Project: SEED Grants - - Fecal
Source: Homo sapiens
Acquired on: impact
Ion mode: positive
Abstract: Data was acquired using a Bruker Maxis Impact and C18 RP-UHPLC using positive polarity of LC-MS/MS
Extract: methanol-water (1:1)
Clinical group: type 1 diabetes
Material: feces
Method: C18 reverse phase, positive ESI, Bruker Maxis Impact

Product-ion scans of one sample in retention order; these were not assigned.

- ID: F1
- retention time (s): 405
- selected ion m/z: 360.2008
# Ion m/z	Relative [%]
95.0546	2
105.0393	100
106.0425	7
161.0008	4
163.0847	86
164.0883	8
179.0122	8
197.0237	14
215.0351	21
319.0669	3
END

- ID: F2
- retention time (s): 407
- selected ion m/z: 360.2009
# Ion m/z	Relative [%]
95.0544	3
105.0392	100
106.0425	7
161.0002	3
163.0847	84
164.0887	8
179.0118	7
197.0235	12
215.0353	18
319.0670	3
END

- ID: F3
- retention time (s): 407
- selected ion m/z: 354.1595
# Ion m/z	Relative [%]
81.0742	2
95.0549	4
95.0912	2
105.0390	100
106.0422	8
135.1241	4
151.1198	3
163.0849	29
164.0861	3
181.0443	3
197.0223	4
199.0546	5
215.0333	4
273.1602	3
303.0911	4
337.2224	8
338.2235	3
345.2166	3
END

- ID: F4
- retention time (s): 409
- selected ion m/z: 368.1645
# Ion m/z	Relative [%]
105.0396	8
163.0844	4
215.0338	2
243.1120	6
244.1170	5
365.1567	24
366.1605	100
368.1645	2
END

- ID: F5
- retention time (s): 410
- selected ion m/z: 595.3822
# Ion m/z	Relative [%]
89.0641	6
121.0714	3
133.0929	7
144.0853	4
166.0992	3
177.1215	5
180.1127	3
247.2197	5
291.2468	3
301.1705	7
302.1751	6
363.1973	2
407.2265	5
451.2552	5
495.2818	4
593.3751	29
593.7094	26
595.3812	100
END

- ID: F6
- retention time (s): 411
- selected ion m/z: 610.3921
# Ion m/z	Relative [%]
89.0644	5
133.0929	7
144.0854	5
166.0992	3
177.1225	4
247.2203	4
267.1716	4
327.2022	2
337.2225	2
365.1572	3
407.2258	6
451.2545	6
495.2841	4
607.4628	5
608.0517	24
608.3863	22
608.7208	13
610.3920	100
END

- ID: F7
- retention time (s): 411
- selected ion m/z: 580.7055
# Ion m/z	Relative [%]
89.0644	5
121.0717	2
133.0931	7
144.0851	3
147.0894	2
166.0987	2
177.1217	5
247.2199	4
291.2467	2
363.1989	2
407.2258	5
451.2551	6
495.2819	4
578.3950	8
578.6990	31
578.8973	4
579.0330	24
580.7051	100
END

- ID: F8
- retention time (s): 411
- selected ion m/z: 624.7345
# Ion m/z	Relative [%]
89.0646	6
121.0712	3
133.0932	6
144.0837	5
177.1224	5
247.2205	5
407.2256	5
451.2550	5
478.0154	4
495.2814	3
540.0334	10
558.0453	3
622.0616	100
622.4249	5
622.7285	18
622.9281	4
623.0636	34
624.7337	83
END

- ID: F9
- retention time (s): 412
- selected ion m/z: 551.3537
# Ion m/z	Relative [%]
89.0648	6
121.0710	4
133.0930	9
144.0855	3
177.1226	4
247.2188	4
251.0953	2
291.2475	2
407.2275	5
451.2555	7
452.2604	2
495.2824	4
539.3112	2
548.3593	2
548.4055	2
549.3473	49
549.6822	36
551.3532	100
END

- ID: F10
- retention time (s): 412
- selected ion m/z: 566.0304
# Ion m/z	Relative [%]
89.0642	5
121.0709	4
133.0934	8
144.0847	4
177.1216	5
247.2197	5
291.2499	3
407.2256	5
451.2552	5
495.2835	4
562.4338	4
562.5243	3
563.3868	3
563.4337	7
563.5220	4
564.0223	42
564.3578	39
566.0291	100
END

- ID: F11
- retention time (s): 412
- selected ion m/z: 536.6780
# Ion m/z	Relative [%]
89.0643	7
121.0712	5
133.0935	10
144.0841	3
177.1215	5
247.2205	7
251.0940	4
277.1118	3
337.2217	3
407.2269	6
451.2563	7
495.2828	6
525.3188	3
534.3682	22
534.6713	69
534.8688	12
535.0062	57
536.6765	100
END

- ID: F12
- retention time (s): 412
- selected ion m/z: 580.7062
# Ion m/z	Relative [%]
89.0639	5
121.0710	3
133.0934	8
144.0853	5
166.0998	3
177.1225	5
188.1152	2
247.2198	5
291.2490	3
337.2222	4
407.2271	5
451.2552	7
495.2848	4
578.3955	8
578.6996	35
578.8984	4
579.0350	34
580.7062	100
END

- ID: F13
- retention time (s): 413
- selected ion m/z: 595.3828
# Ion m/z	Relative [%]
89.0644	5
121.0701	2
133.0931	7
144.0856	4
166.1004	2
177.1215	4
188.1131	2
247.2203	4
291.2487	2
301.1713	4
302.1744	4
407.2265	4
451.2568	5
495.2843	3
592.3793	4
593.3766	25
593.7117	21
595.3840	100
END

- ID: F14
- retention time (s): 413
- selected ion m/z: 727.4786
# Ion m/z	Relative [%]
89.0649	2
121.0719	1
133.0940	4
144.0860	2
147.0886	1
166.1003	2
177.1235	2
188.1152	1
221.1520	1
247.2203	3
291.2495	2
407.2280	2
451.2570	2
495.2849	1
724.4687	4
724.9761	3
725.4824	2
727.4789	100
END

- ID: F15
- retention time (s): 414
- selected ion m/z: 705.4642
# Ion m/z	Relative [%]
89.0646	2
121.0723	1
133.0937	3
144.0857	2
166.1011	1
177.1234	2
188.1147	1
247.2206	2
291.2494	2
337.2247	1
365.1579	3
407.2274	1
451.2577	2
495.2868	1
702.4553	5
702.9583	3
703.4620	2
705.4644	100
END

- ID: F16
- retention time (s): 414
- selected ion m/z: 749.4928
# Ion m/z	Relative [%]
89.0646	2
133.0937	4
144.0856	2
165.1010	1
166.1008	2
177.1231	3
188.1149	1
210.1292	1
221.1521	1
247.2206	3
291.2491	2
407.2274	2
451.2566	2
495.2853	1
746.4827	4
746.9877	3
747.4983	2
749.4930	100
END

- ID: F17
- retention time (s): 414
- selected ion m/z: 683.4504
# Ion m/z	Relative [%]
89.0645	2
121.0714	1
133.0938	3
144.0861	2
166.1008	1
177.1232	2
188.1152	1
247.2201	2
291.2496	2
365.1562	1
366.1622	1
407.2276	1
451.2558	2
495.2861	1
680.4405	5
680.9432	4
681.4449	2
683.4497	100
END

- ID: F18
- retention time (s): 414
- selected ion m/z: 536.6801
# Ion m/z	Relative [%]
89.0654	9
121.0719	4
133.0943	9
144.0862	4
177.1225	6
247.2203	4
251.0938	4
337.2245	7
355.2359	4
407.2274	6
451.2587	7
495.2858	6
533.3787	4
534.3706	21
534.6731	65
534.8710	10
535.0081	57
536.6790	100
END

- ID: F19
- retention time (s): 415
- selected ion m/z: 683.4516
# Ion m/z	Relative [%]
89.0651	2
121.0721	1
133.0943	3
144.0863	2
166.1020	1
177.1240	2
188.1154	1
247.2213	2
291.2501	2
366.1627	1
407.2291	1
451.2583	2
495.2865	1
680.4425	5
680.9451	3
681.4482	2
681.9500	1
683.4516	100
END

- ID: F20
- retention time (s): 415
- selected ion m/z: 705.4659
# Ion m/z	Relative [%]
89.0651	2
121.0720	1
133.0941	3
144.0864	2
166.1011	1
177.1235	2
188.1151	1
247.2211	3
291.2516	2
337.2253	1
365.1595	2
407.2301	1
451.2596	2
495.2856	1
702.4562	4
702.9611	3
703.4598	2
705.4661	100
END

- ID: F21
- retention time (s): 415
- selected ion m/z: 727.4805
# Ion m/z	Relative [%]
89.0648	2
121.0715	1
133.0942	4
144.0860	2
166.1012	2
177.1237	2
188.1158	1
221.1520	1
247.2215	3
291.2518	2
407.2302	2
451.2585	2
495.2848	1
724.4710	4
724.9746	3
725.4802	2
725.9800	1
727.4803	100
END

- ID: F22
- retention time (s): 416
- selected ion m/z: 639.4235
# Ion m/z	Relative [%]
89.0654	1
121.0724	1
133.0939	3
144.0866	1
166.1013	1
177.1241	2
188.1152	1
247.2211	2
291.2495	1
337.2263	1
338.2290	1
407.2303	1
451.2574	2
495.2884	1
636.4135	6
636.9159	5
637.4165	2
639.4226	100
END

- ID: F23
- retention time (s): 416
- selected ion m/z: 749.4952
# Ion m/z	Relative [%]
89.0652	3
121.0725	1
133.0939	4
144.0861	3
166.1013	2
177.1227	2
188.1158	1
210.1306	1
247.2212	3
291.2488	2
359.3169	3
407.2288	2
451.2581	2
495.2875	1
746.4847	4
746.9956	3
747.4919	2
749.4949	100
END

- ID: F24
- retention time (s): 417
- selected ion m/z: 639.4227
# Ion m/z	Relative [%]
89.0650	2
121.0719	1
133.0938	3
144.0861	1
166.1009	1
177.1235	2
188.1153	1
247.2213	2
291.2496	1
337.2256	1
338.2295	1
407.2307	1
451.2559	2
495.2866	1
636.4141	6
636.9149	4
637.4158	3
639.4225	100
END

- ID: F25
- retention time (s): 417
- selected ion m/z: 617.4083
# Ion m/z	Relative [%]
89.0653	2
121.0722	1
133.0938	3
144.0862	1
166.1018	1
177.1228	1
247.2212	2
291.2500	1
321.2611	1
337.1259	1
407.2292	1
451.2572	2
495.2862	1
540.0390	1
614.3990	7
614.9005	5
615.4024	3
617.4081	100
END

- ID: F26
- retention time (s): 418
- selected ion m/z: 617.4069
# Ion m/z	Relative [%]
89.0650	2
121.0717	1
133.0940	2
144.0860	1
147.0887	1
166.1011	1
177.1228	1
247.2212	2
291.2502	1
319.2441	3
337.1249	1
407.2275	1
451.2564	1
495.2848	1
614.3976	6
614.8993	4
615.4008	2
617.4064	100
END

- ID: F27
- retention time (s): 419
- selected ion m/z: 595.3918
# Ion m/z	Relative [%]
89.0653	1
121.0717	1
133.0935	2
144.0857	1
166.1007	1
177.1230	1
247.2195	2
291.2500	1
407.2278	1
451.2563	1
495.2857	1
592.3836	7
592.8847	5
593.3858	2
593.8914	1
595.3920	100
END

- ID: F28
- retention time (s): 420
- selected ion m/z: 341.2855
# Ion m/z	Relative [%]
105.0391	12
106.0422	1
116.9905	1
121.1092	1
163.0848	13
164.0903	1
189.0547	1
247.1071	1
277.1103	1
339.2373	3
341.2853	100
END

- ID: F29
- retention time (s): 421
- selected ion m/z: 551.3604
# Ion m/z	Relative [%]
89.0646	2
121.0719	1
133.0925	3
144.0856	1
147.0878	1
166.0996	1
177.1232	2
247.2205	2
291.2488	1
363.1955	1
407.2257	1
451.2548	2
495.2839	1
548.3531	8
548.8540	5
549.3591	4
549.8599	1
551.3613	100
END

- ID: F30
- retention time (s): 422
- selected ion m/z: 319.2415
# Ion m/z	Relative [%]
81.0743	5
95.0919	5
105.0384	5
159.1224	5
163.0349	5
169.1303	5
183.1467	6
189.0547	8
215.0339	11
217.0924	6
227.0688	10
231.1013	6
245.0818	9
251.0954	4
263.0975	6
277.1093	7
317.2165	12
319.2410	100
END

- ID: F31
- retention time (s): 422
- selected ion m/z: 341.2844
# Ion m/z	Relative [%]
98.9835	1
105.0391	11
107.0906	1
121.1095	1
163.0836	15
164.0867	1
233.0796	1
277.1133	1
322.2919	1
339.1287	1
339.2385	3
341.2846	100
END

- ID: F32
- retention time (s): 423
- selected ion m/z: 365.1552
# Ion m/z	Relative [%]
105.0379	6
163.0832	3
243.1154	5
245.0838	6
251.0951	4
257.0880	4
277.1076	3
353.2181	5
363.2576	5
365.1552	100
END

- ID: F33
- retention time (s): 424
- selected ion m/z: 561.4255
# Ion m/z	Relative [%]
89.0644	1
133.0928	1
177.1212	1
559.3719	2
561.4260	100
END

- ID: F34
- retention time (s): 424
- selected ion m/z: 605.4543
# Ion m/z	Relative [%]
133.0932	1
177.1209	1
307.2413	1
319.2413	1
365.1553	1
371.2269	1
602.2384	3
602.3914	1
602.8909	1
603.2411	1
603.3997	2
605.4544	100
END

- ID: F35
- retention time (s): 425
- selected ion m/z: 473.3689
# Ion m/z	Relative [%]
471.3193	1
471.3580	1
473.3695	100
END

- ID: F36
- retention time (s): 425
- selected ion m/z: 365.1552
# Ion m/z	Relative [%]
89.0645	6
133.1080	4
161.0729	5
195.0337	4
207.0658	9
243.1125	7
251.0932	6
341.2120	4
353.2171	7
362.2563	5
362.7551	6
363.2586	6
365.1561	100
END

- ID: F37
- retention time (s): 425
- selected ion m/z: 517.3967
# Ion m/z	Relative [%]
89.0641	1
133.0919	1
515.3482	1
515.3812	1
517.3978	100
END

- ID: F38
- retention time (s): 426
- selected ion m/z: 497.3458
# Ion m/z	Relative [%]
85.1052	1
89.0641	2
98.9880	1
133.0928	3
155.0192	2
177.1209	1
241.2294	3
263.0921	1
319.1531	1
353.2217	1
371.2299	1
433.2152	1
451.2295	1
477.3218	1
494.3372	9
494.8377	7
495.3381	6
497.3463	100
END

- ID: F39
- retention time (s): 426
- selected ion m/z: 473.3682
# Ion m/z	Relative [%]
89.0648	1
133.0930	1
251.0925	1
371.2324	1
471.3172	1
471.3566	1
473.3694	100
END

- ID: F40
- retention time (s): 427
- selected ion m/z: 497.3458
# Ion m/z	Relative [%]
85.1066	1
89.0646	2
133.0925	2
144.0856	1
155.0184	2
166.0989	1
177.1206	1
241.2285	2
251.0932	1
277.1092	1
419.2511	1
433.2139	1
477.3235	1
494.3362	9
494.8400	8
495.3409	6
495.8391	1
497.3461	100
END

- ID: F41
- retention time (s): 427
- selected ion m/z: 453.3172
# Ion m/z	Relative [%]
89.0639	5
133.0927	2
144.0852	1
177.1198	1
233.0854	1
241.2289	3
251.0919	4
275.1284	2
277.1057	3
353.2205	2
357.2534	2
371.2318	5
428.2937	3
450.3080	23
450.8113	19
451.3123	7
451.8117	2
453.3181	100
END

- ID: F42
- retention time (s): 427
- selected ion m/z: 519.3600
# Ion m/z	Relative [%]
516.3516	5
516.8522	4
517.3984	100
519.3604	70
END

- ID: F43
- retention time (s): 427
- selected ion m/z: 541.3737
# Ion m/z	Relative [%]
89.0643	1
133.0934	2
144.0848	1
166.1004	1
177.1232	2
221.1507	1
241.2299	2
289.1781	1
333.2066	1
538.3665	7
538.8682	4
539.3679	3
539.6739	1
539.8719	1
541.3749	100
END

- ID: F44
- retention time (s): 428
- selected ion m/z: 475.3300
# Ion m/z	Relative [%]
472.3227	8
472.8230	5
473.3680	100
475.3306	53
END

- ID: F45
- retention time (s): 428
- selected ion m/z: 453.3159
# Ion m/z	Relative [%]
89.0636	4
133.0920	2
177.1204	2
207.0680	2
218.1102	1
233.0819	2
241.2286	1
251.0926	3
275.1236	2
277.1094	2
321.1382	1
353.2144	1
371.2285	2
428.2929	2
450.3058	22
450.8099	18
451.3151	6
453.3156	100
END

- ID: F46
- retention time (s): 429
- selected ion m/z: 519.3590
# Ion m/z	Relative [%]
89.0638	1
133.0927	2
516.3491	8
516.8507	6
517.3961	54
519.3584	100
END

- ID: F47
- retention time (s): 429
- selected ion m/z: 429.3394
# Ion m/z	Relative [%]
85.0325	1
189.0558	1
207.0639	2
233.0799	1
251.0929	2
277.1105	3
321.2248	1
339.2379	7
340.2414	3
357.2494	4
358.2558	2
375.2586	2
406.2765	2
406.7802	1
426.3808	1
427.2886	1
427.3236	1
429.3397	100
END

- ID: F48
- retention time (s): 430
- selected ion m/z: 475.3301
# Ion m/z	Relative [%]
89.0640	2
133.0927	2
177.1211	2
251.0926	2
277.1110	2
472.3215	17
472.8234	12
473.3678	78
475.3296	100
END

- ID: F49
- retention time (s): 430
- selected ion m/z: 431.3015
# Ion m/z	Relative [%]
233.0797	2
251.0934	4
277.1085	3
406.2801	2
428.2925	21
428.7950	21
429.3396	100
431.3020	32
END

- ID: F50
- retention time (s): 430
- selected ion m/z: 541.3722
# Ion m/z	Relative [%]
85.1053	1
89.0636	1
133.0925	2
144.0830	1
177.1205	1
241.2280	1
333.2009	1
538.3641	8
538.8656	5
539.3668	2
539.8623	1
541.3726	100
END

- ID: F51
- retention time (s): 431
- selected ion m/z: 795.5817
# Ion m/z	Relative [%]
793.5656	2
795.5815	100
END

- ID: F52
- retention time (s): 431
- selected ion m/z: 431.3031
# Ion m/z	Relative [%]
89.0627	3
133.0930	2
207.0651	3
233.0808	3
251.0939	5
277.1103	5
406.2814	4
406.7819	3
428.2940	36
428.7960	30
429.3408	100
429.8004	2
431.3034	51
END

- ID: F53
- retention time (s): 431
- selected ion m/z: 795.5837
# Ion m/z	Relative [%]
793.5677	1
795.5842	100
END

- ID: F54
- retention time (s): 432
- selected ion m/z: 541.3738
# Ion m/z	Relative [%]
85.1049	1
89.0635	1
133.0918	2
144.0847	1
177.1213	1
241.2306	1
363.1806	1
538.3635	8
538.8679	7
539.3692	3
541.3740	100
END

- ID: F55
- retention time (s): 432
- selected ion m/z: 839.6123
# Ion m/z	Relative [%]
133.0917	1
837.5951	1
839.6125	100
END

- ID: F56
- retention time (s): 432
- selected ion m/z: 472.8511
# Ion m/z	Relative [%]
85.1047	28
89.0649	100
133.0933	85
134.0953	19
144.0863	30
166.1007	24
177.1224	40
196.0978	22
207.0630	26
233.0812	29
251.0904	60
277.1109	63
289.1788	25
321.1398	28
333.2021	25
450.3100	37
450.8101	29
471.3476	57
END

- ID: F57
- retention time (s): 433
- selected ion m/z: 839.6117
# Ion m/z	Relative [%]
837.5961	1
839.6125	100
END

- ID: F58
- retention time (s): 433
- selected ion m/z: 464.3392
# Ion m/z	Relative [%]
85.1072	25
89.0640	98
133.0927	100
177.1210	36
207.0666	44
225.0750	20
233.0826	25
251.0924	55
277.1103	43
294.3305	38
333.2038	36
415.2036	41
416.2104	19
433.2160	59
439.2847	50
439.7873	32
451.2299	18
461.3080	35
END

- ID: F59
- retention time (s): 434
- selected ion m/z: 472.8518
# Ion m/z	Relative [%]
85.1054	46
89.0641	94
133.0921	100
144.0843	51
177.1234	79
207.0654	87
233.0817	71
251.0927	97
277.1100	69
289.1791	41
318.2185	37
321.1412	44
333.2044	51
365.1699	36
375.2245	39
450.3055	92
471.3097	59
471.3515	100
END

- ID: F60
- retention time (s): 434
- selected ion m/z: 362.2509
# Ion m/z	Relative [%]
145.0258	3
161.0741	4
163.0354	5
181.0477	6
183.0874	5
189.0526	5
205.0992	3
207.0656	13
225.0762	3
233.0826	13
249.1304	4
251.0931	22
271.1443	4
277.1105	18
321.1394	8
340.2376	12
340.7410	4
362.2521	100
END

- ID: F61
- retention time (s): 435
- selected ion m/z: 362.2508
# Ion m/z	Relative [%]
145.0242	3
161.0728	7
163.0359	5
181.0475	4
183.0903	4
189.0529	4
207.0652	15
225.0778	3
227.1166	4
233.0816	11
249.1306	4
251.0940	23
277.1100	19
303.1279	3
321.1381	6
340.2363	12
340.7400	7
362.2512	100
END

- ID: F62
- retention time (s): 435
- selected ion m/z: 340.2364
# Ion m/z	Relative [%]
105.0384	9
161.0731	9
163.0371	9
163.0828	8
181.0488	6
183.0890	5
189.0533	8
205.1004	5
207.0644	18
225.0764	6
227.1151	8
233.0811	17
249.1295	7
251.0928	33
277.1102	20
318.2241	12
321.1368	12
340.2359	100
END

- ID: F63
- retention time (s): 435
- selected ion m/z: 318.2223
# Ion m/z	Relative [%]
139.0590	6
149.0672	11
150.0709	9
161.0740	16
163.0365	15
181.0466	10
183.0882	15
189.0524	9
205.1027	12
207.0649	29
225.0743	9
227.1140	6
233.0812	25
251.0938	35
252.0955	5
277.1102	20
296.2093	12
318.2225	100
END

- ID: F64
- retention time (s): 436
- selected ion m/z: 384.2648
# Ion m/z	Relative [%]
161.0710	3
163.0373	4
181.0469	4
183.0883	4
189.0531	4
205.1020	3
207.0644	12
227.1127	3
233.0822	9
251.0936	16
277.1118	16
293.1598	3
296.2081	2
321.1392	5
362.2502	11
362.7519	6
365.1676	3
384.2655	100
END

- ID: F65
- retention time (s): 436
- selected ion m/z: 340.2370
# Ion m/z	Relative [%]
105.0386	7
161.0752	7
163.0374	9
163.0832	9
181.0474	5
183.0873	6
189.0518	8
205.1030	5
207.0643	17
227.1168	7
233.0817	14
249.1299	7
251.0927	26
277.1101	21
318.2229	14
318.7238	5
321.1402	7
340.2365	100
END

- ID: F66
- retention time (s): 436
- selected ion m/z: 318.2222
# Ion m/z	Relative [%]
145.0238	7
149.0663	10
150.0700	7
161.0729	18
163.0356	15
181.0488	11
183.0878	9
189.0518	12
205.1013	11
207.0653	32
225.0754	7
227.1174	12
233.0807	22
251.0936	45
274.1956	4
277.1093	30
296.2105	11
318.2235	100
END

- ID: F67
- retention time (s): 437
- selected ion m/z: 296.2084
# Ion m/z	Relative [%]
100.9960	4
139.0578	4
145.0249	9
148.0618	4
161.0730	19
163.0349	20
181.0479	20
183.0877	10
189.0535	14
205.1020	17
207.0640	37
225.0771	11
233.0827	25
251.0924	53
252.0956	6
274.1941	8
277.1107	30
296.2090	100
END

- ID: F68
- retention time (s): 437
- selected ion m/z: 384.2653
# Ion m/z	Relative [%]
161.0737	6
163.0351	4
181.0473	4
183.0887	4
189.0522	4
205.1015	3
207.0659	11
227.1157	3
233.0830	10
251.0924	19
271.1448	4
277.1108	11
321.1393	6
340.2348	3
362.2510	13
362.7501	7
365.1658	3
384.2650	100
END

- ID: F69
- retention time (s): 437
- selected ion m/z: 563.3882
# Ion m/z	Relative [%]
560.3796	5
560.8819	4
561.4252	100
563.3885	55
END

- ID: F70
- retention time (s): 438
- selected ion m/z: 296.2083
# Ion m/z	Relative [%]
119.0079	4
139.0585	6
145.0254	12
148.0655	6
161.0742	25
163.0377	19
181.0472	17
183.0870	29
189.0535	13
205.1022	15
207.0646	43
225.0778	7
233.0818	29
251.0942	51
252.0954	5
274.1960	8
277.1087	29
296.2092	100
END

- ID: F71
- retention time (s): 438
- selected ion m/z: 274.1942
# Ion m/z	Relative [%]
100.9976	21
119.0079	13
126.0509	11
137.0202	12
139.0596	30
145.0251	28
148.0642	12
161.0739	52
163.0366	71
181.0476	51
183.0891	63
189.0540	27
207.0654	98
225.0755	19
233.0813	75
251.0933	90
259.0976	8
274.1942	100
END

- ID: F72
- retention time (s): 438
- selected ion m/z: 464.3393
# Ion m/z	Relative [%]
85.1056	32
89.0642	100
133.0930	96
165.0976	12
177.1221	32
207.0635	22
251.0934	22
274.1960	16
277.1105	17
296.2091	13
318.2217	12
333.2065	16
345.2508	19
389.2746	14
415.2938	17
433.2144	25
433.3100	16
439.2866	17
END

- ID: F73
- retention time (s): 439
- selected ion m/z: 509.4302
# Ion m/z	Relative [%]
71.0898	14
85.1058	20
89.0644	68
133.0928	100
134.0956	10
177.1211	33
207.0654	16
251.0939	11
274.1930	16
277.1115	15
289.1791	10
327.2218	15
333.2057	16
475.3360	24
475.8336	11
483.3172	15
483.8104	12
507.3498	18
END

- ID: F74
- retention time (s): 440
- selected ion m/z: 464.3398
# Ion m/z	Relative [%]
85.1057	20
89.0640	75
133.0927	100
165.0995	17
177.1222	41
207.0646	17
251.0922	18
274.1943	14
277.1113	16
296.2075	11
301.2191	10
318.2238	14
333.2080	18
345.2492	14
389.2809	19
415.2969	22
433.3056	17
439.2900	11
END
